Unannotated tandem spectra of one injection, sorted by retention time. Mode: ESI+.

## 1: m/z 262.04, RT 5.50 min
mzs: [135.18, 154.18, 167.98, 179.25, 186.90, 199.09, 202.42, 203.15, 206.04, 216.98, 218.98, 219.96, 220.91, 223.75, 225.16, 225.87, 233.13, 239.05, 243.00, 244.11, 244.90, 262.26]
intensities: [5, 6, 6, 6, 5, 8, 5, 9, 14, 27, 11, 96, 100, 22, 14, 4, 6, 8, 13, 21, 42, 10]

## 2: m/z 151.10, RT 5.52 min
mzs: [88.87, 107.06, 108.93, 109.97, 110.99, 122.99, 123.91, 129.85, 130.43, 133.04, 134.26, 137.41, 138.80, 139.43, 151.12]
intensities: [100, 15, 5, 59, 4, 10, 6, 77, 29, 72, 5, 6, 34, 6, 20]

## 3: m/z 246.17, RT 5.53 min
mzs: [132.00, 177.14, 183.00, 199.84, 200.97, 201.88, 204.92, 227.92, 228.48, 229.05, 237.18, 246.08]
intensities: [5, 7, 5, 4, 4, 5, 28, 22, 9, 100, 9, 10]

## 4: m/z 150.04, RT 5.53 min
mzs: [105.87, 129.44, 131.88, 138.36, 149.99]
intensities: [12, 100, 23, 45, 7]

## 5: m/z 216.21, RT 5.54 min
mzs: [157.23, 159.97, 169.95, 171.04, 173.04, 174.89, 188.15, 188.88, 198.05, 199.02, 207.11, 216.11]
intensities: [9, 8, 13, 32, 11, 100, 5, 8, 43, 67, 20, 8]

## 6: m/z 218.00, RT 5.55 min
mzs: [72.03, 87.97, 118.17, 123.00, 125.17, 126.62, 145.21, 155.18, 156.20, 157.92, 162.00, 171.43, 171.94, 173.13, 174.24, 176.87, 182.25, 189.16, 190.11, 197.04, 197.58, 198.92, 199.42, 200.11, 201.04, 206.26, 218.31]
intensities: [7, 10, 9, 12, 7, 4, 11, 55, 8, 7, 7, 16, 36, 45, 27, 100, 7, 7, 4, 7, 5, 18, 6, 44, 79, 15, 31]

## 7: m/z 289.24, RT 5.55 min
mzs: [89.78, 106.91, 116.19, 145.11, 150.95, 156.98, 158.95, 175.05, 176.84, 183.16, 194.85, 208.71, 221.09, 224.89, 226.95, 242.81, 247.73, 248.79, 249.31, 261.17, 265.92, 270.32, 270.97, 271.76]
intensities: [5, 5, 5, 14, 7, 7, 8, 23, 31, 7, 11, 6, 17, 10, 10, 84, 100, 7, 5, 11, 6, 8, 69, 21]

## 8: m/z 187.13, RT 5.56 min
mzs: [80.82, 87.95, 94.89, 96.85, 114.90, 115.93, 124.81, 130.12, 140.94, 142.93, 145.88, 163.96, 169.13, 170.00, 187.08]
intensities: [9, 21, 7, 30, 36, 5, 38, 10, 8, 51, 100, 18, 23, 9, 7]

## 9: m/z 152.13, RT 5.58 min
mzs: [69.93, 88.87, 89.85, 96.05, 104.87, 106.98, 107.87, 109.10, 110.08, 111.00, 112.11, 123.00, 123.99, 125.10, 130.80, 131.56, 133.91, 134.92, 136.92, 140.43, 146.31, 152.00]
intensities: [7, 11, 12, 12, 4, 5, 39, 6, 21, 82, 15, 6, 21, 22, 47, 40, 90, 100, 8, 41, 5, 93]

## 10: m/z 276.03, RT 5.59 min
mzs: [106.95, 115.24, 187.19, 197.13, 204.07, 214.96, 234.91, 240.89, 247.99, 251.96, 252.56, 257.87, 259.11, 275.96]
intensities: [10, 8, 28, 24, 18, 7, 100, 5, 8, 7, 15, 23, 84, 5]

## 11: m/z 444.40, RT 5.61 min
mzs: [279.04, 302.67, 402.71, 407.97, 409.13, 426.08, 427.02]
intensities: [5, 14, 10, 8, 9, 53, 100]

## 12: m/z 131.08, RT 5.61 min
mzs: [70.03, 74.06, 84.91, 86.90, 87.93, 89.94, 109.97, 113.00, 113.94, 118.81, 119.44, 131.13]
intensities: [5, 7, 82, 23, 6, 99, 18, 70, 100, 19, 6, 31]

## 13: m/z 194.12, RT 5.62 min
mzs: [57.84, 99.93, 134.97, 151.87, 152.88, 177.04, 194.19]
intensities: [5, 5, 23, 6, 100, 7, 11]

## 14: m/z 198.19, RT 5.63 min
mzs: [69.10, 69.93, 81.97, 82.95, 97.10, 98.04, 108.14, 111.03, 153.00, 156.93, 157.91, 163.19, 181.13, 189.77, 198.14]
intensities: [5, 6, 6, 5, 7, 7, 5, 8, 7, 5, 100, 7, 25, 5, 5]

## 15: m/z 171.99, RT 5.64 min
mzs: [71.92, 88.96, 90.05, 115.99, 125.92, 130.98, 153.96, 155.04, 172.08]
intensities: [13, 100, 11, 6, 57, 5, 7, 13, 15]

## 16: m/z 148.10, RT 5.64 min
mzs: [56.01, 73.86, 85.76, 98.29, 102.14, 103.92, 105.24, 116.08, 129.96, 130.93, 135.94, 139.64, 148.22]
intensities: [24, 6, 27, 12, 20, 26, 12, 12, 100, 19, 37, 6, 51]

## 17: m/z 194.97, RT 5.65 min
mzs: [57.89, 88.93, 133.08, 134.96, 137.91, 149.03, 152.90, 153.91, 166.03, 176.07, 177.05, 195.13]
intensities: [6, 9, 7, 23, 13, 6, 6, 100, 6, 5, 15, 11]

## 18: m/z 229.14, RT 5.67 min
mzs: [83.10, 101.00, 111.01, 128.96, 146.92, 187.05, 187.97, 193.08, 211.03, 212.09, 229.10]
intensities: [5, 4, 7, 37, 28, 5, 19, 9, 100, 7, 9]

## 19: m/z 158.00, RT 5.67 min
mzs: [102.01, 106.85, 116.90, 139.95, 158.04]
intensities: [11, 25, 100, 5, 39]

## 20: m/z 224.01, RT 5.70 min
mzs: [92.98, 96.09, 120.98, 129.23, 165.05, 166.03, 167.08, 176.96, 177.93, 179.12, 180.13, 180.96, 182.86, 189.12, 194.40, 195.99, 197.00, 203.93, 205.02, 205.67, 206.18, 207.15, 209.19, 224.24]
intensities: [7, 4, 10, 4, 54, 6, 5, 100, 95, 9, 5, 12, 93, 10, 12, 7, 12, 7, 56, 16, 25, 33, 6, 8]

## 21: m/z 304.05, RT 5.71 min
mzs: [161.32, 171.74, 172.99, 177.25, 188.06, 218.84, 223.36, 226.17, 232.08, 241.30, 257.07, 260.20, 262.82, 265.74, 280.67, 282.93, 285.30, 285.99, 286.88, 291.59, 304.13]
intensities: [6, 8, 5, 4, 5, 6, 4, 7, 6, 7, 4, 9, 100, 22, 14, 5, 11, 19, 12, 8, 13]

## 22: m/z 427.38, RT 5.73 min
mzs: [128.93, 141.20, 251.10, 268.84, 269.35, 287.07, 314.00, 337.12, 338.00, 364.67, 380.79, 384.21, 390.44, 408.88]
intensities: [45, 8, 15, 100, 46, 73, 5, 6, 4, 5, 14, 12, 5, 32]

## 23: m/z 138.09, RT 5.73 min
mzs: [69.96, 82.03, 96.03, 96.91, 97.97, 103.91, 110.07, 111.00, 117.52, 119.96, 120.94, 126.40, 138.09]
intensities: [23, 13, 4, 38, 13, 6, 6, 40, 32, 66, 77, 8, 100]

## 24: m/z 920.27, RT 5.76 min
mzs: [344.14, 587.16, 659.18, 668.30, 677.16, 687.30, 749.21, 758.30, 758.82, 798.99, 803.31, 830.33, 839.70]
intensities: [32, 67, 17, 16, 30, 17, 100, 28, 14, 25, 10, 21, 12]

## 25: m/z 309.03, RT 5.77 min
mzs: [147.16, 155.09, 181.26, 186.23, 196.20, 207.05, 208.23, 219.05, 231.12, 238.51, 240.98, 255.12, 261.36, 262.89, 264.22, 264.96, 266.63, 268.05, 272.85, 277.20, 285.82, 290.90, 292.00, 296.35, 300.66]
intensities: [15, 26, 14, 18, 8, 24, 11, 13, 5, 10, 15, 15, 7, 84, 27, 22, 6, 100, 16, 6, 24, 46, 30, 16, 26]

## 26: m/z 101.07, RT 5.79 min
mzs: [58.83, 59.98, 72.91, 73.90, 82.93, 83.92]
intensities: [28, 100, 11, 21, 54, 24]

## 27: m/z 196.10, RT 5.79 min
mzs: [84.04, 90.02, 95.09, 106.73, 114.02, 133.13, 137.18, 139.07, 149.92, 151.22, 151.97, 153.97, 154.82, 160.94, 167.87, 175.30, 178.12, 178.97, 187.01, 196.23]
intensities: [5, 5, 10, 7, 5, 16, 9, 6, 35, 6, 4, 7, 81, 100, 13, 8, 48, 54, 9, 21]

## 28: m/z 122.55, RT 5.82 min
mzs: [67.95, 82.06, 87.79, 101.60, 103.89, 104.81, 110.38, 122.93]
intensities: [6, 15, 5, 100, 34, 16, 33, 35]

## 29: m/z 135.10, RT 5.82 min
mzs: [72.91, 88.91, 116.93]
intensities: [49, 100, 52]

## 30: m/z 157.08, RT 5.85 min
mzs: [92.98, 94.93, 97.10, 110.96, 113.10, 113.86, 114.87, 115.86, 120.86, 124.98, 128.98, 135.93, 138.90, 140.07, 144.86, 145.42, 147.86, 156.95]
intensities: [5, 5, 22, 5, 9, 15, 7, 75, 7, 5, 4, 12, 98, 10, 8, 9, 7, 100]

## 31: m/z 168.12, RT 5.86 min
mzs: [111.05, 112.00, 125.87, 126.86, 147.57, 149.88, 150.96, 168.19]
intensities: [5, 10, 26, 40, 6, 47, 100, 9]

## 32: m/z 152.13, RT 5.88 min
mzs: [95.02, 107.05, 112.03, 125.09, 125.88, 132.37, 132.93, 134.92, 136.00]
intensities: [4, 5, 11, 24, 10, 4, 7, 25, 100]

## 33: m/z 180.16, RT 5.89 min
mzs: [98.99, 111.39, 122.07, 125.13, 135.07, 139.84, 154.21, 162.98, 163.90]
intensities: [6, 4, 6, 4, 22, 100, 5, 22, 4]

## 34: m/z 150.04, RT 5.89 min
mzs: [104.01, 105.83, 129.44, 131.86, 137.67, 138.33, 150.15]
intensities: [4, 12, 100, 21, 5, 39, 9]

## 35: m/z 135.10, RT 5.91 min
mzs: [72.85, 73.88, 88.93, 89.89, 118.01]
intensities: [18, 51, 44, 100, 92]

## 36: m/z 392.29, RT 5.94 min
mzs: [148.97, 149.96, 167.12, 167.92, 261.63, 279.16, 280.02]
intensities: [100, 37, 14, 13, 13, 21, 29]

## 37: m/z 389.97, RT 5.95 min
mzs: [148.87, 182.12, 217.29, 219.11, 235.12, 242.04, 279.07, 279.95, 315.12, 317.11, 331.13, 344.08, 348.37, 349.04, 360.05, 380.26]
intensities: [21, 12, 13, 18, 12, 15, 100, 14, 9, 89, 87, 4, 28, 26, 15, 24]

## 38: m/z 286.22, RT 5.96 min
mzs: [110.04, 125.01, 155.07, 157.11, 187.12, 189.06, 193.07, 198.04, 199.38, 206.07, 226.41, 242.26, 243.00, 244.21, 244.91, 250.96, 262.86, 267.94, 269.16, 278.12, 286.20]
intensities: [5, 20, 64, 12, 13, 33, 15, 66, 13, 15, 18, 24, 51, 17, 66, 16, 32, 100, 64, 19, 11]

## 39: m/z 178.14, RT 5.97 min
mzs: [87.90, 95.90, 115.91, 131.92, 133.15, 148.93, 150.07, 157.98, 160.03, 161.23, 168.57, 169.11, 177.92]
intensities: [100, 5, 36, 23, 8, 9, 10, 23, 7, 6, 19, 6, 5]

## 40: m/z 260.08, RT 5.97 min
mzs: [200.14, 214.05, 215.21, 216.96, 218.14, 218.94, 223.93, 241.28, 242.09, 242.96, 250.54]
intensities: [6, 7, 10, 9, 5, 100, 8, 10, 27, 21, 10]

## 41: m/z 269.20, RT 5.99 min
mzs: [88.93, 123.17, 134.98, 163.38, 167.02, 209.15, 217.35, 222.91, 225.07, 228.05, 232.85, 233.52, 245.79, 251.18, 269.30]
intensities: [6, 4, 100, 6, 6, 6, 5, 5, 10, 10, 19, 8, 7, 53, 9]

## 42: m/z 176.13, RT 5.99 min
mzs: [76.86, 89.06, 115.15, 129.95, 134.01, 145.93, 146.72, 154.94, 157.96, 159.01, 166.94, 176.14]
intensities: [8, 8, 4, 15, 8, 100, 5, 51, 41, 8, 48, 12]

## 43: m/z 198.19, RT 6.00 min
mzs: [66.98, 69.06, 80.99, 81.88, 82.92, 83.98, 94.06, 97.06, 98.09, 99.95, 110.94, 112.04, 129.03, 157.10, 157.95, 163.07, 178.15, 181.04, 189.72]
intensities: [4, 6, 4, 5, 10, 5, 6, 9, 11, 5, 14, 5, 4, 7, 100, 10, 6, 31, 14]

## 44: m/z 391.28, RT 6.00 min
mzs: [148.88, 150.10, 151.05, 156.96, 167.06, 168.03, 168.93, 209.13, 225.23, 226.42, 247.15, 256.95, 262.00, 262.62, 278.98, 280.06, 281.12, 285.04, 304.11, 306.16, 349.95, 357.34, 369.66, 374.96, 375.87, 386.77]
intensities: [100, 81, 18, 10, 21, 28, 14, 6, 14, 19, 13, 10, 7, 24, 21, 51, 39, 7, 13, 14, 7, 14, 24, 14, 7, 20]

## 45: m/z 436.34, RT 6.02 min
mzs: [291.17, 324.15, 390.96, 391.91, 392.45, 396.21, 419.01]
intensities: [11, 6, 20, 100, 14, 12, 16]

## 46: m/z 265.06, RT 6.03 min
mzs: [81.22, 99.85, 124.89, 176.18, 183.07, 194.17, 194.93, 205.22, 218.43, 219.16, 221.05, 222.95, 223.99, 247.13, 249.86]
intensities: [6, 50, 4, 46, 14, 4, 6, 8, 6, 100, 13, 6, 21, 14, 17]

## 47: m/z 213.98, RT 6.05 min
mzs: [80.02, 88.10, 93.24, 95.08, 128.20, 135.11, 135.99, 138.17, 143.97, 152.18, 153.21, 154.05, 157.94, 163.24, 167.97, 168.88, 170.10, 172.96, 177.20, 178.04, 182.11, 186.90, 195.01, 196.05, 197.06, 214.04]
intensities: [5, 15, 4, 11, 6, 7, 4, 9, 8, 5, 6, 5, 73, 9, 13, 7, 6, 100, 7, 9, 8, 11, 21, 22, 10, 8]

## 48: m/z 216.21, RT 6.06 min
mzs: [75.86, 108.97, 111.90, 114.11, 134.99, 159.91, 169.87, 171.13, 172.13, 172.94, 174.94, 184.91, 194.56, 195.46, 198.05, 198.86, 200.66, 216.03]
intensities: [4, 11, 8, 4, 6, 22, 35, 83, 11, 5, 97, 12, 16, 7, 47, 100, 8, 10]

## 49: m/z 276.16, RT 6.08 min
mzs: [186.26, 229.89, 230.95, 234.29, 234.96, 239.47, 240.95, 258.13, 259.03, 276.16]
intensities: [5, 8, 5, 11, 100, 9, 7, 19, 19, 4]

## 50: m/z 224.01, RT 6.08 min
mzs: [89.87, 96.85, 139.07, 147.11, 151.97, 153.16, 156.08, 163.12, 164.97, 170.17, 176.90, 178.01, 179.10, 180.01, 182.87, 185.96, 193.99, 194.90, 196.08, 205.16, 206.17, 207.02, 208.21, 209.21, 224.13]
intensities: [19, 12, 7, 6, 5, 5, 5, 15, 91, 5, 92, 100, 9, 11, 100, 9, 5, 5, 6, 20, 36, 30, 8, 9, 24]

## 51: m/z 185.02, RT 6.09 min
mzs: [125.08, 138.99, 140.98, 143.88, 149.06, 161.80, 164.16, 167.05, 167.90]
intensities: [5, 6, 29, 100, 10, 5, 8, 45, 9]

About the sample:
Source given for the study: sea water
MS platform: TSQ Vantage (Thermo Scientific)
Material: surface seawater
Setting: coastal bay, surface water
Method: reverse phase LC, TSQ Vantage SRM, ESI
Study: MetaboLights MTBLS293 - GNPS Metabolites from surface seawater collected in Narragansett Bay
Tags: sea water
